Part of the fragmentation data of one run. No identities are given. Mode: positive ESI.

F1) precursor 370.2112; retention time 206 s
(86.095; 18),(160.052; 8),
(178.060; 36),(183.149; 15),
(188.047; 5),(206.056; 38),
(207.059; 5),(211.142; 15),
(229.155; 77),(230.157; 8),
(273.135; 100),(274.138; 13),
(301.130; 70),(302.136; 12)

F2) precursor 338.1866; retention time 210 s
(116.066; 6),(130.051; 8),
(138.045; 6),(154.060; 5),
(162.103; 19),(168.053; 22),
(182.093; 6),(183.105; 6),
(190.098; 14),(191.097; 7),
(218.088; 22),(219.100; 8),
(247.134; 16),(338.188; 100)

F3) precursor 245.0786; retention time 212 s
(120.080; 21),(124.084; 12),
(130.063; 13),(148.114; 14),
(153.068; 20),(154.073; 28),
(197.101; 19),(213.079; 15),
(213.803; 17),(217.137; 25),
(225.127; 17),(237.207; 13),
(242.107; 17),(245.076; 100)

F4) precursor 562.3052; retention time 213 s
(116.068; 46),(118.083; 53),
(120.081; 42),(151.121; 49),
(193.169; 49),(197.134; 28),
(221.161; 30),(227.107; 40),
(245.129; 40),(249.159; 100),
(250.162; 39),(344.181; 34),
(455.268; 31),(560.262; 27)

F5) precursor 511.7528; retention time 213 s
(95.082; 8),(129.055; 7),
(175.147; 7),(189.006; 13),
(237.027; 9),(279.039; 12),
(427.715; 8),(481.087; 8),
(482.086; 8),(491.242; 10),
(491.747; 10),(500.244; 100),
(500.750; 67),(501.251; 28)

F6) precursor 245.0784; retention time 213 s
(98.042; 16),(113.103; 16),
(120.080; 100),(125.065; 29),
(128.042; 20),(130.058; 14),
(150.998; 16),(151.046; 14),
(154.071; 15),(155.140; 18),
(156.083; 14),(184.080; 33),
(198.133; 19),(217.133; 15)

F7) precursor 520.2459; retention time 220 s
(136.075; 8),(199.036; 5),
(231.025; 6),(249.157; 10),
(264.098; 5),(273.119; 5),
(326.105; 9),(363.663; 6),
(463.703; 38),(463.745; 6),
(464.203; 39),(464.701; 7),
(517.216; 6),(520.245; 100)

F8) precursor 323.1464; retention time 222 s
(85.919; 3),(110.069; 3),
(129.071; 4),(157.104; 2),
(183.093; 4),(197.132; 5),
(251.123; 11),(257.123; 3),
(276.141; 3),(282.194; 3),
(312.165; 3),(317.098; 10),
(321.177; 3),(323.144; 100)

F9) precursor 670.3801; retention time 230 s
(171.063; 5),(195.117; 6),
(217.131; 7),(229.153; 11),
(245.141; 8),(281.146; 5),
(295.164; 45),(314.179; 5),
(392.219; 10),(394.228; 5),
(473.278; 100),(474.277; 29),
(511.287; 8),(670.383; 6)

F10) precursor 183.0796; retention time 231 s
(86.095; 40),(105.034; 39),
(140.089; 18),(141.961; 20),
(147.031; 19),(147.082; 21),
(151.090; 24),(155.117; 100),
(156.133; 18),(157.130; 30),
(160.927; 18),(164.072; 32),
(167.088; 18),(183.081; 55)

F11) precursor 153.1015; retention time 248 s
(93.043; 8),(108.067; 8),
(109.075; 8),(110.058; 17),
(111.039; 6),(116.002; 10),
(120.024; 5),(123.091; 49),
(125.063; 8),(126.082; 10),
(135.087; 28),(135.926; 6),
(150.047; 9),(153.104; 100)

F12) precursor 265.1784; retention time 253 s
(86.099; 11),(100.076; 14),
(127.088; 15),(154.064; 9),
(169.017; 12),(174.025; 12),
(194.087; 17),(218.035; 13),
(218.976; 15),(223.067; 9),
(241.128; 13),(247.073; 14),
(250.124; 13),(265.181; 100)

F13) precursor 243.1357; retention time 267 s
(74.929; 13),(154.066; 10),
(161.015; 13),(165.139; 6),
(172.111; 7),(180.066; 10),
(181.098; 9),(189.012; 7),
(191.129; 8),(197.129; 8),
(198.179; 7),(214.101; 6),
(230.110; 8),(243.135; 100)

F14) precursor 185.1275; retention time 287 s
(86.094; 13),(103.976; 12),
(113.095; 15),(114.090; 19),
(115.964; 20),(133.978; 12),
(136.978; 14),(157.120; 16),
(168.107; 12),(169.012; 18),
(170.088; 15),(173.080; 15),
(178.996; 14),(185.125; 100)

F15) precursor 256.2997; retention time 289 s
(87.099; 14),(95.060; 13),
(99.115; 11),(136.994; 14),
(166.977; 13),(167.153; 16),
(195.106; 14),(197.127; 20),
(219.027; 10),(219.193; 14),
(223.050; 11),(240.944; 15),
(247.083; 12),(256.299; 100)

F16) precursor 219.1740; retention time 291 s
(115.047; 6),(135.081; 6),
(145.103; 9),(146.095; 8),
(148.123; 10),(158.059; 10),
(160.092; 7),(161.100; 9),
(161.134; 6),(175.088; 15),
(189.137; 6),(203.147; 22),
(214.024; 10),(219.177; 100)

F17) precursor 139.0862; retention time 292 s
(78.031; 7),(81.058; 6),
(93.021; 6),(94.064; 3),
(98.983; 4),(109.077; 11),
(120.961; 3),(121.074; 43),
(130.947; 6),(139.089; 100)

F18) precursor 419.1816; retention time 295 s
(102.969; 8),(155.063; 7),
(158.913; 6),(168.976; 7),
(195.049; 5),(276.055; 8),
(287.863; 7),(289.106; 8),
(298.106; 5),(359.137; 5),
(361.173; 5),(382.692; 5),
(412.171; 8),(419.179; 100)

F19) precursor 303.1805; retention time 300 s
(123.010; 50),(136.991; 44),
(137.010; 55),(153.003; 78),
(155.025; 66),(171.009; 95),
(171.032; 45),(185.043; 44),
(221.101; 100),(226.025; 48),
(237.097; 75),(238.098; 72),
(280.046; 53),(285.090; 48)

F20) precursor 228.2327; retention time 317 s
(86.098; 5),(99.007; 5),
(100.074; 6),(114.092; 7),
(130.055; 5),(131.005; 6),
(160.029; 6),(180.021; 5),
(181.097; 32),(181.974; 5),
(185.920; 6),(186.955; 15),
(206.971; 5),(228.232; 100)

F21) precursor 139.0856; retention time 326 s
(105.038; 10),(109.060; 7),
(111.089; 7),(121.076; 26),
(126.033; 9),(139.084; 100)

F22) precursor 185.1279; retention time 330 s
(84.957; 58),(86.091; 67),
(110.064; 51),(116.970; 100),
(123.083; 51),(132.964; 67),
(139.069; 62),(143.980; 69),
(145.958; 51),(150.949; 60),
(150.999; 84),(172.031; 51),
(173.069; 58),(175.084; 58)

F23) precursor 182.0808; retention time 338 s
(87.054; 10),(121.077; 6),
(132.034; 10),(138.064; 10),
(153.135; 19),(155.109; 7),
(156.033; 10),(160.051; 11),
(160.082; 16),(164.080; 17),
(176.070; 9),(176.951; 5),
(178.996; 11),(182.083; 100)

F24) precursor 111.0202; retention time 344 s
(78.998; 7),(88.003; 39),
(97.009; 42),(97.029; 7),
(98.006; 12),(106.014; 100),
(107.011; 14)

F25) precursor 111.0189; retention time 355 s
(88.003; 30),(89.000; 9),
(97.008; 100),(98.003; 14),
(100.010; 5),(105.898; 4),
(106.013; 36),(107.011; 12),
(109.018; 12)

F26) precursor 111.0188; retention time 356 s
(88.004; 26),(88.025; 5),
(89.000; 6),(97.009; 100),
(98.007; 14),(99.005; 4),
(106.014; 19),(107.014; 6),
(108.031; 5),(109.018; 4)

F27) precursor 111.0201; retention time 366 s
(78.998; 17),(84.995; 6),
(88.004; 73),(89.002; 4),
(90.081; 4),(97.009; 98),
(98.007; 27),(100.015; 8),
(101.011; 6),(106.014; 100),
(107.013; 9)

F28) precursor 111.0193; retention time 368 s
(84.945; 5),(88.003; 15),
(89.001; 10),(96.861; 7),
(97.009; 100),(98.005; 26),
(106.013; 56),(107.011; 10)

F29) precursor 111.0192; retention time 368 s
(83.993; 6),(88.004; 53),
(97.008; 100),(98.008; 15),
(100.016; 6),(101.008; 5),
(106.015; 28)

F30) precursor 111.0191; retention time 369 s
(78.998; 16),(88.003; 100),
(89.002; 33),(97.009; 87),
(98.007; 19),(100.012; 25),
(102.955; 7),(106.013; 44),
(107.011; 20)

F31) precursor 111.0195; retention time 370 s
(83.996; 8),(88.004; 21),
(89.999; 13),(96.007; 6),
(97.009; 100),(98.004; 19),
(99.017; 6),(106.014; 48),
(107.012; 30),(109.019; 15)

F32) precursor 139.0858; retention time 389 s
(80.947; 7),(81.063; 6),
(108.081; 15),(109.076; 8),
(111.091; 10),(115.962; 12),
(120.042; 9),(121.049; 7),
(121.073; 11),(130.037; 11),
(139.085; 100)

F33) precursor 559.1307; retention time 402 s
(75.044; 3),(219.108; 3),
(224.087; 5),(225.038; 6),
(225.064; 4),(226.043; 8),
(251.004; 3),(297.081; 3),
(301.066; 4),(357.071; 5),
(372.122; 3),(373.106; 5),
(540.269; 3),(559.132; 100)

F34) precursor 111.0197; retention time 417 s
(78.997; 10),(87.007; 5),
(88.003; 29),(88.999; 10),
(97.009; 100),(98.008; 11),
(101.018; 4),(106.013; 38),
(109.018; 11)

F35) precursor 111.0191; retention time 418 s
(78.997; 8),(83.997; 7),
(88.002; 32),(89.000; 5),
(97.009; 100),(98.006; 62),
(100.013; 11),(101.011; 10),
(106.014; 82),(107.012; 6),
(109.016; 9)

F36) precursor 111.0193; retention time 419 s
(78.997; 5),(79.994; 6),
(88.004; 56),(89.000; 23),
(96.090; 6),(97.008; 100),
(98.006; 22),(106.014; 75),
(107.010; 30),(108.012; 5),
(109.018; 13)

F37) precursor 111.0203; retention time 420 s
(88.003; 35),(96.985; 4),
(97.009; 100),(98.008; 24),
(106.015; 50),(107.011; 13),
(109.018; 7)

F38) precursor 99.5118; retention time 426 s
(84.949; 10),(88.004; 14),
(88.024; 10),(97.010; 100),
(97.088; 5),(97.118; 9)

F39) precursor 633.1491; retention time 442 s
(184.891; 5),(208.035; 4),
(223.069; 4),(225.042; 6),
(225.066; 4),(226.044; 6),
(268.986; 5),(271.001; 5),
(283.031; 4),(287.035; 5),
(357.077; 7),(372.112; 7),
(373.106; 15),(633.153; 100)

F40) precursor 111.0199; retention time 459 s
(79.001; 12),(88.003; 49),
(89.001; 21),(93.002; 5),
(93.888; 4),(97.009; 100),
(98.007; 31),(100.012; 5),
(106.014; 70),(107.013; 20)

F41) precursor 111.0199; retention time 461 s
(88.004; 29),(97.009; 100),
(98.007; 12),(106.014; 43),
(107.011; 6),(109.017; 7)

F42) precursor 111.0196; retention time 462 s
(87.003; 8),(88.004; 66),
(88.087; 7),(89.002; 13),
(92.945; 5),(97.009; 100),
(98.007; 32),(103.954; 8),
(106.016; 57),(107.012; 26),
(109.017; 21),(111.020; 6)

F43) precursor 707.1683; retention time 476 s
(223.069; 4),(268.004; 5),
(268.994; 5),(299.075; 4),
(300.060; 7),(301.054; 7),
(355.065; 6),(357.065; 8),
(371.103; 6),(372.096; 8),
(373.095; 7),(430.097; 4),
(431.097; 4),(707.168; 100)

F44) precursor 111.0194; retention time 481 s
(78.998; 10),(88.003; 57),
(89.003; 15),(90.001; 5),
(97.009; 100),(98.005; 12),
(106.013; 36),(107.012; 14)

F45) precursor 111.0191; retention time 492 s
(79.001; 10),(83.995; 5),
(88.004; 16),(89.981; 4),
(96.010; 5),(97.009; 100),
(98.005; 14),(106.013; 61),
(107.012; 5),(109.016; 7)

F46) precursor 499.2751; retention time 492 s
(190.905; 10),(262.917; 7),
(273.035; 9),(333.052; 7),
(337.047; 8),(339.160; 6),
(399.263; 6),(416.953; 6),
(431.280; 9),(452.294; 8),
(475.162; 8),(496.504; 7),
(497.403; 6),(499.273; 100)

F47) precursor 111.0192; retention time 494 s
(78.994; 5),(88.004; 46),
(89.002; 8),(97.009; 100),
(98.005; 5),(100.011; 6),
(106.014; 63),(107.014; 8),
(109.020; 8)

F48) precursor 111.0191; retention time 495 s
(78.996; 8),(88.003; 48),
(88.062; 5),(92.879; 5),
(97.009; 100),(98.006; 21),
(98.092; 5),(100.015; 4),
(106.014; 72),(107.009; 5),
(109.019; 12),(111.020; 8)

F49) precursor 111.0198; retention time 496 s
(88.004; 25),(97.008; 100),
(98.006; 11),(100.006; 6),
(106.014; 55),(107.011; 10),
(109.019; 4)

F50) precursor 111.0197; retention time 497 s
(84.043; 6),(88.004; 37),
(89.002; 5),(97.010; 93),
(98.006; 23),(101.014; 12),
(102.957; 4),(106.014; 100),
(107.012; 18),(108.009; 5),
(109.018; 11),(111.022; 5)

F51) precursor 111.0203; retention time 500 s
(88.003; 32),(89.000; 5),
(97.009; 100),(98.005; 11),
(106.014; 70),(107.010; 4),
(109.019; 9)

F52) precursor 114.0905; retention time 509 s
(90.949; 8),(96.077; 14),
(102.512; 8),(104.343; 4),
(111.511; 15),(114.089; 100)

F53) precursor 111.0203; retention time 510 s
(78.999; 9),(88.004; 43),
(89.003; 49),(92.901; 8),
(97.009; 100),(102.956; 8),
(106.015; 75),(107.013; 18)

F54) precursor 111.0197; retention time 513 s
(88.004; 43),(89.002; 15),
(97.009; 100),(98.009; 30),
(100.011; 16),(105.990; 5),
(106.014; 91),(107.011; 8),
(108.912; 5)

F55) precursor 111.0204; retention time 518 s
(75.924; 7),(78.999; 22),
(88.003; 28),(97.009; 100),
(98.004; 23),(98.998; 10),
(106.013; 49),(107.014; 17),
(108.010; 13),(109.015; 7)

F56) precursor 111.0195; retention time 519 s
(83.996; 8),(88.004; 27),
(89.003; 23),(93.031; 8),
(93.998; 10),(95.025; 7),
(97.009; 100),(98.006; 15),
(106.013; 58),(107.012; 6),
(109.019; 6),(111.021; 5)

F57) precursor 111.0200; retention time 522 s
(78.996; 8),(88.003; 22),
(93.002; 6),(97.009; 100),
(98.006; 6),(100.011; 15),
(106.013; 30),(107.010; 17),
(109.017; 5)

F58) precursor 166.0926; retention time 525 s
(103.053; 9),(120.082; 75),
(121.072; 10),(124.086; 100),
(125.070; 11),(126.066; 6),
(131.025; 9),(131.047; 7),
(139.120; 7),(147.092; 8),
(149.069; 9),(152.958; 11),
(166.090; 47)

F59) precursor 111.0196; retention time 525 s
(88.004; 47),(88.999; 16),
(97.008; 100),(97.136; 8),
(98.007; 12),(102.949; 8),
(103.958; 9),(105.874; 4),
(106.015; 57),(107.006; 9)

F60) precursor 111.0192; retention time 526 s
(78.998; 8),(88.003; 40),
(89.002; 11),(91.004; 8),
(97.008; 100),(98.007; 14),
(100.016; 6),(101.011; 5),
(106.014; 54),(107.009; 17),
(111.015; 6)

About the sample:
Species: Enterococcus faecalis
Mass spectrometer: maXis 4G
Study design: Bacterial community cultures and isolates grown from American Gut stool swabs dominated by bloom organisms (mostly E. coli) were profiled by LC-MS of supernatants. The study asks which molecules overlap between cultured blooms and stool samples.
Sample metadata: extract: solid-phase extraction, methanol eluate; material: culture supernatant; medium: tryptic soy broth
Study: AMG Bloom Attack
